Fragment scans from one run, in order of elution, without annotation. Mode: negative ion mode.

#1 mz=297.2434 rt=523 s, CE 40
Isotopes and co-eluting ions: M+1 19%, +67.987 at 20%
92.927[1.9]
111.081[1.2]
132.981[1.9]
149.010[3.5]
159.159[1.3]
160.978[3.7]
183.013[1.1]
190.994[1.2]
209.004[1.4]
228.969[1.2]
228.992[3.2]
253.257[3.1]
256.988[3.9]
264.987[1.5]
271.201[1.1]
276.994[3.3]
279.236[1.5]
297.243[100.0]

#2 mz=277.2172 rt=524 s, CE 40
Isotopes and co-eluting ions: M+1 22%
56.946[1.6]
79.957[1.7]
145.009[1.7]
188.999[2.3]
192.991[5.6]
209.006[2.9]
209.081[2.0]
216.145[18.3]
216.993[2.5]
228.991[3.7]
237.000[2.6]
256.988[5.6]
277.217[100.0]

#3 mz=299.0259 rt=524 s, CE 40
54.977[3.3]
94.925[5.5]
116.996[4.5]
150.990[14.4]
208.977[7.6]
221.226[3.6]
238.995[6.4]
250.998[4.0]
266.963[19.4]
278.991[14.3]
279.828[4.0]
282.996[57.3]
299.030[100.0]

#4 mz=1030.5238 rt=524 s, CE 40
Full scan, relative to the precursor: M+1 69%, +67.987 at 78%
115.887[8.9]
194.806[10.0]
207.016[9.4]
216.223[100.0]
259.210[10.3]
300.987[27.2]
350.083[9.9]
390.084[11.1]
854.594[11.4]
941.570[9.8]

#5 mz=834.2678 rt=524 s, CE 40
78.958[43.3]
133.149[21.8]
241.015[26.6]
242.730[23.1]
255.235[28.7]
300.992[100.0]

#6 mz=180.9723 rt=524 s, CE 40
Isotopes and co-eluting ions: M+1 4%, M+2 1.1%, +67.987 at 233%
71.013[2.1]
89.023[2.5]
101.023[2.7]
112.984[100.0]

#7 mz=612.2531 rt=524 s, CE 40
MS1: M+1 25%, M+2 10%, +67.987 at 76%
142.902[11.8]
279.234[100.0]
300.982[78.5]
476.280[72.7]
544.273[25.7]

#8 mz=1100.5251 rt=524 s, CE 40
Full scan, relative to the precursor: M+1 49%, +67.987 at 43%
221.807[24.1]
301.003[100.0]
352.082[22.6]
558.413[25.6]
1028.269[28.8]

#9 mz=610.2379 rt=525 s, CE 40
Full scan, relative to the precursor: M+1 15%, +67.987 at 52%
78.958[50.0]
110.976[16.4]
152.995[100.0]
300.994[84.0]
301.027[11.0]
461.305[11.9]
542.249[65.9]
592.441[12.6]
610.245[20.9]

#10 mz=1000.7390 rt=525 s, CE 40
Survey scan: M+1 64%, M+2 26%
215.046[22.9]
215.072[96.8]
239.089[8.8]
257.841[9.9]
279.234[100.0]
300.976[25.1]
491.858[10.1]
1000.740[65.8]

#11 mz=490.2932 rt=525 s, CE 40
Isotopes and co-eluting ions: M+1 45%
57.026[5.1]
78.959[20.7]
224.071[8.7]
265.217[100.0]
267.327[6.2]
279.237[24.8]
300.980[17.1]
490.293[57.6]

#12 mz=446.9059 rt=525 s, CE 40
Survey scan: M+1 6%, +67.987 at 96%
118.966[4.2]
146.960[44.1]
174.930[3.3]
174.955[100.0]
225.010[4.8]
242.943[45.5]
300.980[6.1]
301.022[2.2]
310.932[7.1]

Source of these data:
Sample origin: Triticum aestivum
Mass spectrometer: Thermo Q Exactive HF-X Orbitrap
Strain: Zhengmai 7698
Extract: 80% methanol
Method: negative polarity, C18
Material: grain
Sample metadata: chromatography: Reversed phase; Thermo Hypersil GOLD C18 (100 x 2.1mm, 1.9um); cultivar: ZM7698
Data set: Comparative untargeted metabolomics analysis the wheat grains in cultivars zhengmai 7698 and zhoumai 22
